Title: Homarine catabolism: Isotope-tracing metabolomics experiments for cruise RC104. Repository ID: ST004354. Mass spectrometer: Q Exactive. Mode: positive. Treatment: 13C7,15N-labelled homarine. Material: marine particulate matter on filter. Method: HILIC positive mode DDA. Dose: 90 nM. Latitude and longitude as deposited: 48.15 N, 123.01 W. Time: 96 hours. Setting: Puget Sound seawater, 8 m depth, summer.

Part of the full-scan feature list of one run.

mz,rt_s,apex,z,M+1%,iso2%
100.051,1219,1.0e4,-,-,-
103.087,1219,8.9e3,-,-,-
142.002,1219,8.1e3,-,-,-
202.921,1220,7.7e3,-,-,-
182.032,1221,7.0e4,-,-,-
81.521,1221,9.5e3,-,-,-
165.064,1223,3.7e4,-,-,-
327.943,1223,8.8e3,-,-,-
238.035,1224,8.0e3,-,-,-
156.982,1227,1.8e4,-,-,-
142.048,1227,1.3e4,-,-,-
311.955,1227,8.2e3,-,-,-
468.904,1229,7.9e3,-,-,-
115.060,1230,8.9e3,-,-,-
223.021,1232,1.2e4,-,-,-
139.007,1234,8.9e3,-,-,-
237.987,1239,5.8e4,-,-,-
390.939,1239,1.3e4,-,-,-
142.123,1239,8.0e3,-,-,-
119.040,1240,4.2e4,-,-,-
345.915,1240,9.2e3,-,-,-
158.986,1241,8.2e3,-,-,-
184.075,1243,9.5e3,-,-,-
224.987,1243,9.3e3,-,-,-
252.144,1243,7.9e3,-,-,-
156.982,1244,2.5e4,-,-,-
439.994,1244,7.7e3,-,-,-
340.267,1246,1.8e4,-,-,-
142.048,1246,1.4e4,-,-,-
165.030,1246,7.9e3,-,-,-
186.036,1246,7.8e3,-,-,-
497.918,1247,9.4e3,-,-,-
115.095,1247,9.2e3,-,-,-
525.893,1247,8.5e3,-,-,-
198.010,1248,3.1e4,-,-,-
273.253,1250,1.4e4,-,-,-
397.970,1250,8.7e3,-,-,-
123.049,1251,3.2e4,-,-,-
86.080,1251,8.7e3,-,-,-
123.394,1253,1.0e4,-,-,-
122.688,1253,1.0e4,-,-,-
104.049,1253,8.3e3,-,-,-
142.048,1254,1.0e4,-,-,-
418.951,1256,7.8e3,-,-,-
244.190,1256,7.8e3,-,-,-
198.009,1257,3.8e4,-,-,-
165.064,1257,3.7e4,-,-,-
99.971,1257,9.5e3,-,-,-
122.970,1257,9.0e3,-,-,-
111.541,1257,9.0e3,-,-,-
164.080,1258,1.3e4,-,-,-
139.028,1258,1.2e4,-,-,-
222.024,1258,1.1e4,-,-,-
224.036,1258,8.8e3,-,-,-
242.995,1260,9.5e3,-,-,-
125.047,1260,8.8e3,-,-,-
232.113,1260,7.8e3,-,-,-
163.075,1261,8.7e3,-,-,-
141.006,1261,8.1e3,-,-,-
241.999,1263,7.8e3,-,-,-
214.109,1265,1.5e4,-,-,-
123.032,1267,2.3e4,-,-,-
255.962,1268,1.2e4,-,-,-
178.122,1270,9.9e3,-,-,-
260.997,1271,1.3e4,-,-,-
303.959,1273,9.4e3,-,-,-
177.054,1274,2.1e4,-,-,-
201.001,1274,1.1e4,-,-,-
222.112,1274,8.3e3,-,-,-
225.984,1277,1.1e4,-,-,-
346.949,1280,1.2e4,-,-,-
198.009,1281,3.1e4,-,-,-
139.007,1281,8.8e3,-,-,-
141.006,1281,8.7e3,-,-,-
115.059,1284,1.1e4,-,-,-
136.950,1287,9.1e3,-,-,-
122.688,1287,8.8e3,-,-,-
237.001,1288,1.7e4,-,-,-
142.048,1288,1.3e4,-,-,-
179.054,1288,9.0e3,-,-,-
170.925,1288,7.8e3,-,-,-
210.058,1290,1.6e4,-,-,-
77.039,1290,1.3e4,-,-,-
141.022,1290,7.8e3,-,-,-
165.064,1291,3.2e4,-,-,-
542.939,1291,8.6e3,-,-,-
224.036,1293,7.9e3,-,-,-
184.075,1294,1.2e4,-,-,-
389.905,1294,9.3e3,-,-,-
125.107,1294,8.6e3,-,-,-
244.934,1294,8.4e3,-,-,-
123.015,1295,8.5e3,-,-,-
254.999,1297,8.7e3,-,-,-
127.073,1298,2.8e4,-,-,-
193.133,1298,1.1e4,-,-,-
327.943,1298,1.0e4,-,-,-
142.004,1302,1.0e4,-,-,-
184.075,1305,1.2e4,-,-,-
81.521,1305,1.0e4,-,-,-
115.557,1307,1.2e4,-,-,-
